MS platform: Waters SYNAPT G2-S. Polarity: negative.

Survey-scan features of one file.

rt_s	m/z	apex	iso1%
325	531.078	5.3e2	-
325	366.005	4.4e2	-
325	240.042	4.4e2	-
325	495.051	3.9e2	-
325	571.034	3.8e2	-
325	593.015	2.7e2	-
325	199.134	2.5e2	-
326	473.069	2.2e3	26
326	273.076	1.2e3	-
326	297.039	1.1e3	13
326	157.123	4.4e2	-
326	323.197	4.3e2	-
326	553.060	2.8e2	-
326	145.931	2.6e2	-
327	191.143	7.8e2	-
327	254.856	6.4e2	-
327	252.042	3.1e2	-
328	367.011	8.9e2	-
328	299.055	3.4e2	-
328	293.004	3.2e2	-
328	401.179	2.7e2	-
329	199.097	3.4e3	14
329	201.113	2.8e3	-
329	439.158	2.2e3	19
329	357.002	3.6e2	-
329	511.048	3.5e2	-
330	221.079	1.8e3	-
330	473.142	1.2e3	33
330	381.099	9.1e2	-
330	319.045	8.6e2	-
330	280.118	7.8e2	-
330	559.106	4.1e2	-
330	285.169	3.8e2	-
330	454.968	2.9e2	-
331	371.078	4.3e3	-
331	283.060	3.8e3	-
331	527.080	1.1e3	-
331	149.024	1.0e3	-
331	351.049	4.0e2	-
331	491.027	3.3e2	-
331	226.917	2.9e2	-
332	410.125	3.5e3	23
332	211.043	2.8e3	16
332	268.037	1.3e3	-
332	377.178	1.0e3	-
332	272.149	5.2e2	-
332	269.138	5.2e2	-
332	530.070	4.6e2	-
332	244.998	4.0e2	-
332	369.115	3.0e2	-
333	387.163	2.0e3	-
333	273.169	5.6e2	-
333	360.109	4.1e2	-
335	243.123	9.8e2	-
335	284.063	6.8e2	-
335	459.229	5.1e2	-
335	379.140	4.8e2	-
335	336.857	3.6e2	-
335	427.197	2.7e2	-
336	336.024	1.3e3	-
336	270.134	1.1e3	-
336	362.087	6.2e2	-
336	411.164	4.7e2	-
336	259.096	4.7e2	-
336	384.045	4.0e2	-
336	286.165	3.9e2	-
336	359.018	3.4e2	-
336	510.039	2.8e2	-
337	242.139	3.1e3	-
337	116.035	1.1e3	-
337	505.131	6.9e2	-
337	483.147	4.7e2	-
337	306.919	3.5e2	-
337	163.040	2.6e2	-
338	196.097	2.8e3	-
338	459.089	1.5e3	38
338	447.125	9.2e2	-
338	495.111	9.1e2	-
338	232.994	8.4e2	-
338	345.153	5.9e2	-
338	453.173	5.1e2	-
339	395.168	2.1e3	23
339	541.060	1.4e3	-
339	113.024	1.0e3	-
339	511.080	1.0e3	-
339	174.956	7.3e2	-
339	397.146	6.8e2	-
339	477.136	4.9e2	-
340	267.065	2.7e3	-
340	245.139	2.0e3	18
340	383.041	1.9e3	-
340	175.024	1.8e3	-
340	563.043	1.5e3	-
340	252.041	1.1e3	-
340	415.185	7.6e2	-
340	254.139	5.4e2	-
340	307.165	4.0e2	-
340	121.028	3.8e2	-
340	320.934	3.4e2	-
340	181.050	2.8e2	-
